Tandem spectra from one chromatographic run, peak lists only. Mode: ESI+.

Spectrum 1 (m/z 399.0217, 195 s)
SMALL, <20%	62.9796, 77.0577, 80.9482, 91.1256, 120.9856, 121.0487, 128.9517, 145.0211, 156.9061, 159.0334, 169.0147, 170.9965, 174.9599, 174.9771, 182.9451, 199.0288, 203.0095, 213.0420, 217.0478, 220.9312, 234.9486, 268.9088, 344.0357, 358.1457
LARGE, >20%	76.9977, 91.0133

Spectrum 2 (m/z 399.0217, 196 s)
SMALL, <20%	77.0280, 77.0422, 100.9926, 126.9956, 131.0036, 192.8011, 213.0405, 213.0739, 218.9875, 222.9346, 245.1428, 247.0210, 248.8119, 276.8964, 310.8421
LARGE, >20%	46.9870, 62.9810, 76.9976, 91.0139, 199.0289

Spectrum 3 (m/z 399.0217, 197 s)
SMALL, <20%	46.9915, 134.0927, 157.0014, 170.9976, 171.0214, 199.0288, 212.9362, 213.0446, 220.9111, 234.9319, 240.8036, 246.8203, 286.2318, 296.2892, 329.8003
LARGE, >20%	62.9821, 76.9970, 91.0133, 170.9192, 236.8963

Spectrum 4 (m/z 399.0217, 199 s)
SMALL, <20%	47.0105, 69.0681, 77.0303, 84.8788, 91.0389, 131.0065, 185.0120, 185.0359, 213.0393, 214.2379, 227.0576, 277.1405
LARGE, >20%	46.9873, 62.9823, 76.9985, 91.0134, 100.9940, 145.0206, 199.0293

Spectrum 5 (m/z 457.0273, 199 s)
SMALL, <20%	46.9871, 60.0802, 62.9810, 63.0093, 91.0714, 128.9507, 159.0365, 174.9114, 195.0620, 199.0273, 218.9874, 220.8997, 226.0089, 227.0586, 247.0874, 248.9678, 251.0401, 257.0317, 261.0356, 265.8185, 367.2077
LARGE, >20%	76.9978, 91.0137, 145.0215, 213.0421, 281.0669

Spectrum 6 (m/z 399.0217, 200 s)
SMALL, <20%	46.9863, 86.9799, 97.0653, 112.9557, 131.0043, 131.0432, 135.9309, 145.0195, 159.0361, 164.9223, 170.9831, 174.9763, 188.9895, 220.9475, 235.1173, 245.1475, 245.7894, 271.0811, 369.3020
LARGE, >20%	62.9820, 76.9973, 91.0132, 199.0287

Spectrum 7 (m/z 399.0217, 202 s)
SMALL, <20%	46.9865, 62.9817, 79.0567, 122.0527, 131.0000, 159.0382, 199.0290, 199.1998, 204.9760, 213.0424, 220.9363, 379.6646
LARGE, >20%	76.9981, 91.0130, 145.0231

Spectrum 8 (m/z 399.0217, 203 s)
SMALL, <20%	60.0807, 77.0314, 128.9514, 145.0205, 174.0965, 188.9949, 198.9454, 204.9408, 234.9472, 237.8258, 262.8387, 276.8957, 284.9588, 323.2819
LARGE, >20%	46.9870, 62.9825, 76.9973, 91.0138, 199.0287, 262.8781

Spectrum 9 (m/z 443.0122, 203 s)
SMALL, <20%	46.9869, 62.9822, 73.0755, 91.0688, 102.0621, 116.9904, 131.0043, 131.1753, 155.0013, 156.9809, 159.0380, 170.9975, 185.0108, 188.9921, 225.8887, 239.0226, 247.0156, 267.0521, 272.9901, 276.8938, 314.9693, 415.1011, 415.1996
LARGE, >20%	76.9982, 91.0136, 145.0211, 199.0290, 213.0423

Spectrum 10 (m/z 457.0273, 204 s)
SMALL, <20%	62.9820, 91.0919, 120.9550, 128.9419, 128.9538, 145.0200, 159.0372, 169.0180, 169.0460, 185.0129, 199.0297, 217.0226, 227.0596, 237.9568, 243.0011, 266.9802, 270.9460, 272.9931, 281.0654, 291.1205, 296.2910, 319.0010, 325.1768, 372.7824, 377.2568, 381.2689
LARGE, >20%	76.9978, 91.0131, 213.0438

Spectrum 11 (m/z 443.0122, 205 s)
SMALL, <20%	77.0211, 115.0100, 128.9524, 131.0051, 145.0181, 159.0340, 169.0982, 185.0920, 213.0413, 219.8986, 220.0525, 230.8106, 230.9635, 235.9426, 245.8196, 247.0173, 250.8124, 267.0503, 268.0477, 304.9036, 309.7453, 322.9027, 385.7532
LARGE, >20%	76.9967, 91.0131, 185.0104, 199.0260

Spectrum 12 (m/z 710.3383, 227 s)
SMALL, <20%	59.0597, 91.0129, 128.9517, 199.0305, 227.0589, 257.0334, 341.8845, 361.0452, 377.9949, 406.9951, 445.0716, 447.0406, 462.0255, 489.2542, 604.3809, 612.4238, 636.8126, 641.0786, 676.0724
LARGE, >20%	60.0814

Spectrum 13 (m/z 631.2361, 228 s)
SMALL, <20%	67.0534, 123.0790, 149.0952, 159.1171, 175.0747, 187.0727, 201.0525, 203.1054, 211.1372, 213.0905, 213.1241, 215.1061, 227.0676, 243.0952, 247.1286, 253.1567, 271.1663, 272.9927, 299.1647, 422.9416, 457.3029, 552.3785, 582.4075
LARGE, >20%	69.0320, 83.0480, 83.0847, 128.9521, 177.0884, 239.1422, 281.1552, 327.1613, 451.1692, 511.1935, 571.2135, 593.8912, 631.2283

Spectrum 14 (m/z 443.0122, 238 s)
SMALL, <20%	46.9874, 62.9824, 77.0274, 116.9892, 128.9528, 131.0070, 138.8941, 145.0181, 146.8509, 159.0358, 165.1640, 169.0186, 185.0139, 188.9654, 199.9140, 218.9858, 223.0222, 233.0047, 234.8960, 247.0173, 253.0351, 267.0500, 286.9500, 415.1949, 415.7751
LARGE, >20%	76.9976, 91.0134, 199.0293, 213.0439

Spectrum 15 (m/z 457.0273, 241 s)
SMALL, <20%	46.9857, 62.9817, 100.9943, 128.9522, 167.0037, 199.0254, 227.0573, 252.1638, 281.0708, 323.0439, 357.1415, 439.4337, 439.8974
LARGE, >20%	76.9977, 91.0137, 159.0364, 213.0440

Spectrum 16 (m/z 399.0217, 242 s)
SMALL, <20%	83.0472, 135.0013, 148.1183, 159.0331, 185.0120, 188.9132, 190.9238, 207.0219, 246.8068, 267.3297, 291.8503, 296.2910, 298.8664, 344.2019, 367.2361, 396.8531
LARGE, >20%	46.9870, 62.9814, 76.9977, 91.0128, 128.9537, 199.0279

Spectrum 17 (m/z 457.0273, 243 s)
SMALL, <20%	90.9256, 91.0384, 91.1181, 159.0334, 180.9581, 185.0121, 195.0570, 199.0304, 227.0608, 235.1295, 253.0351, 283.0759
LARGE, >20%	76.9972, 91.0127, 145.0201, 213.0437, 281.0681

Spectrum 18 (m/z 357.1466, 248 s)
SMALL, <20%	76.9965, 177.8171, 204.9689, 352.7015
LARGE, >20%	46.9857, 62.9816, 80.0706, 91.0143, 162.9134, 190.8678, 194.9941

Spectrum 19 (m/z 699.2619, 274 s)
SMALL, <20%	91.0132, 123.0820, 128.0625, 137.0953, 163.1099, 175.0711, 203.0687, 217.0856, 220.1254, 225.0899, 248.1217, 253.1539, 257.1161, 261.0936, 263.1393, 281.0767, 287.0090, 295.1315, 309.1495, 327.1583, 339.1962, 341.1713, 349.1365, 383.1891, 459.1728, 477.1977, 515.2297, 541.9361, 640.2354, 669.4628
LARGE, >20%	69.0340, 281.1546, 519.1971, 579.2218, 639.2425, 699.2635

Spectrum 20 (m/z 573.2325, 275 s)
SMALL, <20%	46.9874, 83.0116, 107.0845, 123.0789, 125.0621, 161.0972, 187.1124, 197.1286, 211.1438, 215.1412, 219.0964, 233.1460, 255.1715, 265.1539, 283.1700, 287.1605, 297.1844, 365.1671, 411.1762, 432.9659, 457.0320, 471.1939, 531.0011
LARGE, >20%	107.0498, 128.9536, 157.1007, 187.0743, 205.0841, 265.1064, 345.7906, 393.1676, 453.1874, 513.2079, 524.3577, 531.2156, 573.2255

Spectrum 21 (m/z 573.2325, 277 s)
SMALL, <20%	55.0540, 57.0684, 95.0836, 97.0633, 107.0492, 123.0806, 125.0583, 131.0865, 145.0984, 147.1145, 165.0900, 177.0901, 202.1327, 205.0862, 213.1627, 227.1081, 227.1444, 231.1376, 241.1554, 255.1723, 289.1006, 292.1370, 307.1182, 329.0595, 329.1714, 393.1646, 425.1955, 471.1967, 485.2121, 570.9279
LARGE, >20%	159.0805, 187.0737, 283.1708, 453.1859, 513.2086, 573.2316

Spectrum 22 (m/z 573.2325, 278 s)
SMALL, <20%	107.0479, 131.0850, 145.0993, 147.0794, 169.0981, 171.1171, 179.0813, 183.1169, 187.1125, 189.0908, 195.1016, 197.1271, 199.1453, 200.0794, 209.1288, 213.0883, 213.1563, 215.1005, 227.1039, 227.1933, 233.0789, 239.1320, 241.1205, 245.1483, 250.1304, 253.1207, 260.9626, 311.1640, 333.1445, 453.1835
LARGE, >20%	95.0850, 159.0793, 177.0903, 213.0461, 513.2056, 573.2295

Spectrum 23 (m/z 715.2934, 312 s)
SMALL, <20%	71.0487, 105.0686, 157.0970, 161.9329, 185.0598, 191.1072, 197.1327, 213.0876, 225.1282, 241.0751, 271.1624, 272.9996, 281.1538, 329.0571, 345.1696, 365.1687, 369.0508, 369.1908, 383.0609, 397.1970, 451.0329, 453.0408, 473.2037, 479.1981, 495.0421, 531.0504, 535.2285, 683.2753, 715.2916
LARGE, >20%	76.9976, 299.1619, 327.1612, 451.0925, 457.2240, 595.2488, 655.2698

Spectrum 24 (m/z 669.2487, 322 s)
SMALL, <20%	46.9874, 91.0535, 107.0503, 117.0707, 135.0014, 143.0843, 147.0787, 171.0793, 189.0883, 213.1192, 217.0800, 229.1225, 235.0955, 239.1050, 253.1165, 277.1094, 285.1844, 295.1666, 312.9839, 313.0833, 313.1806, 335.1619, 355.1861, 373.1978, 385.1865, 413.1923, 437.1942, 477.0595, 497.2157, 557.2343, 582.9034
LARGE, >20%	91.0136, 104.9922, 395.1825, 455.2025

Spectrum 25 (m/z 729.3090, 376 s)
SMALL, <20%	71.0491, 81.0689, 91.0551, 121.0650, 123.0790, 127.0521, 147.0785, 175.0722, 203.0701, 215.1053, 235.1464, 253.0813, 253.1566, 257.1481, 263.1370, 271.1668, 273.1125, 281.1488, 291.1222, 309.1471, 327.1579, 345.1663, 370.0548, 433.1511, 457.2225, 465.1015, 475.2302, 479.1995, 499.2444, 521.2131, 642.0745, 669.2842
LARGE, >20%	299.1628, 581.2335, 641.2552, 729.3087

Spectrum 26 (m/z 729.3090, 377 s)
SMALL, <20%	71.0493, 95.0858, 105.0305, 107.0489, 183.0783, 185.0597, 203.0701, 214.1281, 220.1232, 231.0643, 245.0794, 245.1185, 253.1563, 255.1382, 263.1415, 273.1091, 281.1526, 291.1345, 299.1624, 309.1485, 341.1724, 345.1382, 369.2034, 397.2004, 461.1947, 465.1076, 475.2322, 479.2034, 521.2120, 582.2330, 599.2445, 669.2863
LARGE, >20%	327.1565, 581.2348, 641.2548, 729.3074

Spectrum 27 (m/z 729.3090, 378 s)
SMALL, <20%	71.0495, 123.0791, 145.0629, 163.0732, 185.0609, 203.0689, 203.1035, 204.0762, 207.1177, 231.1021, 241.1238, 263.1390, 267.1366, 281.1502, 291.1375, 299.1642, 309.1460, 327.1581, 341.1725, 369.2072, 379.1875, 397.1990, 411.2145, 419.1812, 451.1721, 457.2281, 465.1006, 479.2017, 493.1793, 521.2156, 619.2741, 642.2614, 669.2885
LARGE, >20%	581.2344, 641.2562, 729.3078

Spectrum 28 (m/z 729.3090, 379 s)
SMALL, <20%	71.0493, 123.0809, 159.0787, 175.0759, 178.0755, 185.0593, 203.0693, 215.1069, 245.0802, 253.1582, 263.1432, 271.0963, 271.1693, 273.1108, 281.1523, 309.1459, 327.1580, 341.1739, 345.1682, 351.1557, 353.1355, 369.1685, 369.2048, 397.2001, 401.1693, 419.1766, 475.2310, 479.1995, 517.2332, 521.2121, 561.2156, 669.2900
LARGE, >20%	299.1642, 581.2349, 641.2560, 729.3090

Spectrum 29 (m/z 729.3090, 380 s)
SMALL, <20%	71.0491, 95.0852, 97.0985, 115.0734, 123.0824, 147.0794, 159.0799, 171.0803, 175.0740, 203.0686, 213.0529, 245.0813, 245.1319, 253.1580, 271.1673, 273.1098, 281.1534, 299.1633, 309.1463, 327.1602, 329.0562, 333.1797, 369.2040, 391.1471, 397.1987, 415.2090, 419.1806, 457.2192, 461.1938, 479.2040, 521.2147, 571.2155, 669.2830
LARGE, >20%	581.2347, 641.2560, 729.3093

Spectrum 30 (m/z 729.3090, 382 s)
SMALL, <20%	55.0543, 71.0495, 83.0490, 123.0783, 128.9523, 141.0683, 157.0645, 203.0683, 225.1254, 253.1572, 271.1650, 281.1529, 299.1625, 309.1478, 333.1266, 341.1736, 354.2104, 369.1647, 369.2002, 397.0801, 397.2024, 433.1615, 457.2194, 465.1073, 479.2045, 497.2081, 499.2270, 521.2144, 571.2122, 609.2563, 631.2256, 669.2851
LARGE, >20%	327.1579, 581.2350, 641.2568, 729.3071

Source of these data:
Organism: Euphorbia amygdaloides ssp semiperfoliata
Preparation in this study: Plant extract and fractions analysed by supercritical fluid chromatography (CO2 with ethanol) on an Agilent 6540 QTOF.
Method: SFC-QTOF MS/MS, Agilent 6540, CO2 with ethanol
Title: SFC-MS/MS of extract and fractions from Euphorbia amygdaloides ssp semiperfoliata (Euphorbiaceae, plant)
Accession: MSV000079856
